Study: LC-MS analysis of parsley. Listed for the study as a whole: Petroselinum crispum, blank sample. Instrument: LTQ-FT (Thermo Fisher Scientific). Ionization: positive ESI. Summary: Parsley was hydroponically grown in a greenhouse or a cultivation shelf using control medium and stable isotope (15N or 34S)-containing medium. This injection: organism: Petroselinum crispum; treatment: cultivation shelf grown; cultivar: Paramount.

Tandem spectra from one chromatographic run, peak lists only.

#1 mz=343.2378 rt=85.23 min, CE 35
strong (>30%): 186.0499 205.1033 243.1748 284.2104 326.2444
medium (5-30%): 160.1594 162.1197 172.0973 174.1830 188.1271 193.1219 200.1490 214.2334 219.1764 228.1885 230.2690 231.2228 233.2083 244.2195 245.2026 259.1836 272.2764 273.1970 285.3126 298.3009 308.2666 325.2645 327.3207

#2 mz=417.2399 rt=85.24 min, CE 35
strong (>30%): 239.0569 389.3692 399.3291 400.2668
medium (5-30%): 143.9733 210.0898 265.1077 267.1189 274.2382 322.2216 340.3413 371.4256 372.3894 382.2734
weak (<5%): 191.1681 209.0907 225.1800 227.1148 229.1715 231.1372 256.1326 257.2670 357.1885 381.3724

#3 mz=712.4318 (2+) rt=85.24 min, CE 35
strong (>30%): 541.4229 542.0561
weak (<5%): 400.2438

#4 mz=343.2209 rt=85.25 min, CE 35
strong (>30%): 205.0582 243.1389 284.1863 326.3589
medium (5-30%): 160.1172 162.0143 172.0762 186.0485 188.0590 193.0938 200.0554 214.1525 219.1453 228.1321 230.1419 233.1431 242.1661 244.1453 245.1759 259.2734 272.2444 298.3558 301.3007 308.3504 325.3829
weak (<5%): 174.1481 231.1894 256.2094

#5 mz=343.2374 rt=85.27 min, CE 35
strong (>30%): 186.0812 205.0910 243.1823 284.2122 326.2757
medium (5-30%): 160.1114 162.0826 172.0690 174.0957 188.1121 193.1290 200.1422 214.1642 219.1631 228.1451 230.2629 231.1559 233.1732 244.1530 245.1768 259.1872 272.2560 273.2413 285.2948 298.2841 308.2268 325.2378 327.2450

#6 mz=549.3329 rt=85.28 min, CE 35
strong (>30%): 371.2894 381.2944
medium (5-30%): 205.0928 322.3553 331.3243 357.3238 409.2808
weak (<5%): 193.0399 207.1441 343.3234 504.5473 517.4059 530.6369 531.5516

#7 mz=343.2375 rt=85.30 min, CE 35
strong (>30%): 205.1035 243.1674 284.2193 326.2402
medium (5-30%): 160.0654 162.2099 172.0797 186.0692 188.1055 193.1059 200.1827 214.1395 219.1765 228.1786 230.2247 231.1525 233.1969 244.1769 245.1512 256.1838 259.2117 272.3181 273.2505 285.2346 298.2602 308.2598 325.3056 327.3163

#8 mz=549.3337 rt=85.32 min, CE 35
strong (>30%): 371.2286 381.3192
medium (5-30%): 205.0164 322.2949 331.2114 357.3552 409.3255
weak (<5%): 207.1044 364.3506 504.4106 531.4155 532.4211

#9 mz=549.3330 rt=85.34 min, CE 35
strong (>30%): 371.3281 381.3820
medium (5-30%): 205.1172 322.3035 331.3316 357.3851 409.3602
weak (<5%): 193.0866 207.1259 219.0947 364.3278 504.4215

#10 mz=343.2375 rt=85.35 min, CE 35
strong (>30%): 244.1774 285.2539 327.2626
medium (5-30%): 172.1431 173.1374 186.1309 187.1451 188.1672 193.1622 194.1298 200.1278 201.1494 205.1339 206.1600 215.1080 220.2227 229.1596 231.2351 234.2222 243.2207 245.1536 246.1820 273.2903 284.2704 286.2675 299.2754 309.2676 326.2358

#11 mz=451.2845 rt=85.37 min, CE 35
strong (>30%): 381.4021 395.4153 433.3412
medium (5-30%): 245.2272 269.0065 283.2593 297.2255 300.3504 301.3105 307.2106 308.8084 321.1827 323.3126 325.2717 335.3027 339.1667 364.3772 366.4170 367.3674 369.3888 379.3360 380.3104 391.3850 394.2753 402.4555 407.4090 420.4568 423.4501

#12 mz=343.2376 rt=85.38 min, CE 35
strong (>30%): 244.1653 285.2622 327.2625
medium (5-30%): 172.0333 173.1009 186.0924 187.1294 188.1594 189.1029 193.1683 194.1250 200.1664 201.1374 205.1639 206.1424 220.2288 229.1897 231.2296 233.1759 234.1619 243.1715 245.1522 246.1866 273.2613 286.3552 299.2692 309.2756 326.2814

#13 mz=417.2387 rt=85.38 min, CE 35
strong (>30%): 239.0817 389.3674 399.4333 400.3491
medium (5-30%): 143.9852 210.1834 257.2507 265.0309 267.1135 274.2470 322.1660 340.3355 371.2890 372.3394 382.3967
weak (<5%): 191.0891 225.2075 229.1212 231.1407 256.1860 321.1960 357.2475 381.3536 385.1456 398.6866

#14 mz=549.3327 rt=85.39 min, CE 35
strong (>30%): 371.2575 381.2808
medium (5-30%): 205.1388 322.3304 357.2857 372.3645 382.3190 403.3485 409.2635
weak (<5%): 193.1519 207.1073 331.2682 358.4105 364.3162 421.0706 517.3419 532.4485

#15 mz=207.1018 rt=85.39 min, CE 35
strong (>30%): 176.0336
medium (5-30%): 151.0864 175.1506 177.0561 179.0129 192.0092
weak (<5%): 147.0446

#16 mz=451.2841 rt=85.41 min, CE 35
strong (>30%): 381.4139 395.3618 433.3292
medium (5-30%): 259.1660 269.1009 283.1889 297.1791 301.2432 309.2387 321.1735 323.2977 325.2695 335.2515 353.3414 366.2583 367.3221 377.4413 379.2974 380.3392 391.4121 392.3625 394.4872 402.3427 407.3657 409.4663 419.3119 420.3179 423.3935

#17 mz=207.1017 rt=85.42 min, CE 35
strong (>30%): 176.0229
medium (5-30%): 151.0861 175.1732 177.0460 179.0900 192.0322
weak (<5%): 147.0710

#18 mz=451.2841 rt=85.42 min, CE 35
strong (>30%): 381.3069 382.4010 395.3170 396.3148 420.4765 433.4156 434.4390
medium (5-30%): 269.2346 283.1794 309.3171 310.2258 311.1873 322.2731 325.2453 339.3299 353.2111 367.3191 380.2923 392.3216 394.3181 402.2278 403.3661 407.3109 408.3713 419.3605 421.4768 423.3376 424.4089

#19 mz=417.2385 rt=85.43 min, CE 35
strong (>30%): 239.0587 389.2920 399.4594 400.4082
medium (5-30%): 144.0371 210.1601 257.1687 265.1813 267.0135 274.2086 322.2471 340.2796 371.3492 372.4233 381.3743 382.3042
weak (<5%): 179.0822 191.1385 213.0893 225.0019 227.2815 231.2531 256.1592 357.1720 398.6822

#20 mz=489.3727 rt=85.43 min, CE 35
strong (>30%): 471.4405
medium (5-30%): 245.1493 279.1694 331.2585 345.3791 347.4150 349.2388 361.4134 379.3408 391.3979 401.4720 405.4326 433.4228 443.3482 453.4526 461.4887
weak (<5%): 167.1653 205.0657 209.1770 219.1792 233.2679 247.2582 253.2061 309.3286 321.3558 329.2182 390.3596 415.3484

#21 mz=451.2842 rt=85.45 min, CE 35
strong (>30%): 381.4143 395.2790 433.4035
medium (5-30%): 181.0980 245.1462 257.1043 259.2903 283.1984 297.2999 309.2368 321.3115 323.2764 325.2209 335.3652 339.3298 353.2469 364.4231 366.3386 367.3577 379.2929 380.3060 392.3295 402.4278 407.3533 419.4508 420.3299 423.3387 436.3785

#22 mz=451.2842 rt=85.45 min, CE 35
strong (>30%): 381.3134 382.4416 395.3278 396.2952 420.3168 423.3159 433.4090 434.3769
medium (5-30%): 181.1102 259.2263 283.2471 309.2461 311.2996 323.2496 339.3942 353.3055 367.3552 379.3532 380.3889 392.4065 393.3106 402.2708 403.4107 407.4633 408.3961 419.2832 421.3397 424.3576

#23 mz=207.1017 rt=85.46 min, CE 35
strong (>30%): 176.0414
medium (5-30%): 151.0289 175.1334 177.0492 179.1088 192.0036
weak (<5%): 147.0873

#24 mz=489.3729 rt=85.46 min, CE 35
strong (>30%): 347.3310 471.4773
medium (5-30%): 195.1515 219.0837 231.2215 233.1331 245.0056 279.2170 303.2622 305.3027 317.1240 329.3194 335.3487 361.3154 363.3787 377.2658 387.4723 389.3175 401.4734 403.4813 415.2987 419.4060 433.5281 443.3904 447.4726 453.5490 457.4747 461.5645

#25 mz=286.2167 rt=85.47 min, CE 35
strong (>30%): 216.2653 258.2122 268.1979 284.2377
medium (5-30%): 129.9761 159.1501 187.1088 190.1274 191.2158 192.2305 202.1461 230.2187 231.2092 242.1874 244.1998
weak (<5%): 107.9975 120.0576 144.0947 158.1131 159.9979 172.1340 184.1432 186.1558 188.1805 199.1711 228.2734 256.2822 269.2386

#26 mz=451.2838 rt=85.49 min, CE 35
strong (>30%): 381.3324 382.2992 395.3725 396.3124 433.3449 434.4516
medium (5-30%): 283.2169 297.2157 309.2123 321.2191 324.3723 339.2609 353.3235 367.3267 380.3665 391.2520 392.3004 393.3364 394.3280 402.3430 403.4187 407.3336 408.3930 419.4814 420.3684 421.3470 423.4530 424.4402

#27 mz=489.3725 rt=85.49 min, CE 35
strong (>30%): 471.5433
medium (5-30%): 205.1158 207.0026 233.2013 275.3089 277.3460 279.1814 291.3600 293.3179 295.2648 303.3622 305.2354 317.2901 345.4015 347.2909 359.3855 361.4362 363.4016 373.2275 391.3673 401.0935 405.4207 415.3622 419.4669 433.4545 443.5327 461.4708 470.8942

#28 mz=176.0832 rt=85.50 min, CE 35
strong (>30%): 160.9498
weak (<5%): 144.9813

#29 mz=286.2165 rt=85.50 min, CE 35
strong (>30%): 186.9733 216.1367 258.2256 268.2112 284.2070
medium (5-30%): 130.0019 158.0988 172.0997 188.1486 190.0874 191.1357 192.1830 202.1424 228.2220 230.2121 231.2590 242.2242 244.2005
weak (<5%): 120.0851 134.0827 159.0901 160.0626 184.1420 201.0991 204.1319 232.2630 243.1768 269.2113

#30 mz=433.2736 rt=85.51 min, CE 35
strong (>30%): 321.2216 401.4831 402.3676
medium (5-30%): 219.1808 257.1832 269.2002 271.0913 283.2830 293.2208 295.1764 303.3068 304.2914 307.1132 334.2584 335.3185 348.3466 349.2850 355.1782 359.2675 367.3089 387.3282 391.2545 392.2742 403.4665 405.3323 414.5064 415.4414 418.3962

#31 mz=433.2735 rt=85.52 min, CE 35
strong (>30%): 401.2513 402.3195
medium (5-30%): 181.1105 269.1750 271.1215 281.1752 283.1358 290.2501 293.2563 295.2483 303.2271 304.2807 307.1927 321.2695 334.3898 335.2582 349.3047 359.3731 363.3397 366.3109 379.3470 391.3660 392.4243 403.4240 405.3744 414.4140 415.3051 418.4003

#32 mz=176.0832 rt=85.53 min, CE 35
strong (>30%): 160.9706
weak (<5%): 145.0060

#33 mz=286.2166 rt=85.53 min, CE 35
strong (>30%): 216.1492 258.2200 268.1510 284.2205
medium (5-30%): 130.0780 158.0091 187.0187 190.1554 191.1242 192.1891 202.1719 228.2158 230.2137 231.1960 242.2691 244.3096
weak (<5%): 108.0075 120.1089 121.0122 159.0071 160.1025 172.1614 184.1233 188.0835 201.1731 204.1815 256.3182 269.2017

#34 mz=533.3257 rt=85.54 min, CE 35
strong (>30%): 433.3233
medium (5-30%): 307.1770 402.3997 435.4532 451.5228 502.5598 505.2537 515.2873
weak (<5%): 207.0539 257.0822 351.1826 365.0891 367.3191 407.1855 409.3895 474.7022 487.7164 489.3482 491.2742 499.7824 500.8521 503.4587 518.4838 524.5234

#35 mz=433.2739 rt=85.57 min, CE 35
strong (>30%): 335.2972 401.3190 402.3392
medium (5-30%): 231.0257 257.1620 269.1511 271.3020 283.1603 293.1917 295.2959 303.2279 304.1628 307.2714 309.2477 317.3064 320.3543 321.2880 334.4006 349.3049 359.4272 391.3185 392.2917 403.4317 405.4223 415.3539 418.4237
weak (<5%): 281.1946 323.1985

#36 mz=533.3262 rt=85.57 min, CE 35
strong (>30%): 433.4235
medium (5-30%): 307.2509 402.3232 435.3618 451.4068 505.4724 515.4855
weak (<5%): 233.1115 271.1962 295.3057 311.2711 335.2975 337.2484 343.4058 355.3689 367.4036 369.4096 397.2912 401.4406 407.3082 423.4142 473.3506 487.5087 491.5251 492.4985 502.5220 514.5121 518.4937

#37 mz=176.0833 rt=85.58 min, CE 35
strong (>30%): 160.9585
weak (<5%): 145.0140

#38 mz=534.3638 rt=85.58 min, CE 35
strong (>30%): 433.3015 434.3565 473.2615
medium (5-30%): 363.1610 403.3740 436.3569 452.2587 490.5432 515.5351 516.4773
weak (<5%): 271.1771 290.1448 297.2265 321.1923 352.0875 362.2019 394.4226 395.1132 408.1241 453.2980 457.4468 459.5291 460.2391 469.3466 471.3996 478.1927 502.7772 506.6646

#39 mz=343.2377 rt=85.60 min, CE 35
strong (>30%): 205.1252 243.1487 284.2179 326.2341
medium (5-30%): 172.1350 186.0296 188.1557 193.1541 200.0779 214.1077 219.2235 228.1947 230.2646 231.2047 233.1238 242.1605 244.1774 245.1381 247.1104 259.2905 272.2202 298.3065 308.2397 325.3022
weak (<5%): 174.1169 256.1213 270.2306 301.3666

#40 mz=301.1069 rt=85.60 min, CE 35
strong (>30%): 233.0230

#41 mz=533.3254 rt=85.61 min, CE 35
strong (>30%): 433.3570
medium (5-30%): 343.1242 435.4389 451.4020 487.3345 515.3790
weak (<5%): 271.1293 307.1806 371.2816 379.3000 402.3345 405.3087 423.3274 517.8193

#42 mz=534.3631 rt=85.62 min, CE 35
strong (>30%): 434.3961
medium (5-30%): 380.2324 403.4389 407.6677 433.4119 436.4089 473.3201 503.3177 516.5019
weak (<5%): 258.2722 270.1162 271.1202 299.3596 308.2314 309.8422 336.2511 343.2867 344.2745 350.1491 360.2381 363.4229 368.1569 371.7194 379.2744 435.1402 465.9693 490.4141 492.5366

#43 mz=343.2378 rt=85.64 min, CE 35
strong (>30%): 205.0629 243.1304 284.2308 326.2209
medium (5-30%): 172.0762 186.0324 193.1937 200.1277 214.2250 219.1120 228.1380 230.2499 231.2398 233.2056 242.1850 244.1812 245.1190 259.2605 272.2625 298.3734 301.1875 308.2861 325.3229
weak (<5%): 160.1286 174.1371 188.1843 247.1724 270.2609

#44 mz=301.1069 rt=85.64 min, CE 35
strong (>30%): 233.0286

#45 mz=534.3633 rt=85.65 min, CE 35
strong (>30%): 434.4098
medium (5-30%): 403.3316 433.3503 473.2057 516.4995
weak (<5%): 231.1332 269.9879 272.2847 327.3795 337.2637 420.3053 422.4843 436.3391 490.1913 492.6549

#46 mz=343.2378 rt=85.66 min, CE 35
strong (>30%): 205.0710 243.1775 284.2267 326.2574
medium (5-30%): 172.0292 174.0646 186.0819 188.1151 193.0818 200.0984 214.1477 219.1021 228.1507 230.2891 231.1455 233.1817 244.1913 245.1649 259.1822 272.2809 273.2391 285.2371 298.2244 301.2874 308.2713 325.3026 327.3087
weak (<5%): 270.2406

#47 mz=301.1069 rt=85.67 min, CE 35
strong (>30%): 233.0195

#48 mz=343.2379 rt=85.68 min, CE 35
strong (>30%): 205.0843 243.1826 284.2303 326.2243
medium (5-30%): 172.0789 186.0694 188.1295 193.1411 200.0836 214.1351 219.1743 228.1330 230.1867 231.1635 233.1606 244.1985 245.2170 259.1846 272.2605 301.2921 308.2519 324.3883 325.3295
weak (<5%): 160.1531 174.1298 247.1961 256.3111 270.3193

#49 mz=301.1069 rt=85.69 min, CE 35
strong (>30%): 233.0194 234.0816

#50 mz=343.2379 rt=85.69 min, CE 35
strong (>30%): 186.0311 205.0724 243.1458 284.2255 326.2546
medium (5-30%): 172.0752 188.1145 193.1681 200.0921 206.0663 214.1387 219.1567 228.1070 230.2379 231.1812 233.1104 242.1867 244.1685 245.1360 246.1921 259.1866 272.2809 273.2556 285.3038 298.2780 308.2421 325.3023 327.3682

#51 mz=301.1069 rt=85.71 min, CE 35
strong (>30%): 232.9951 234.0766
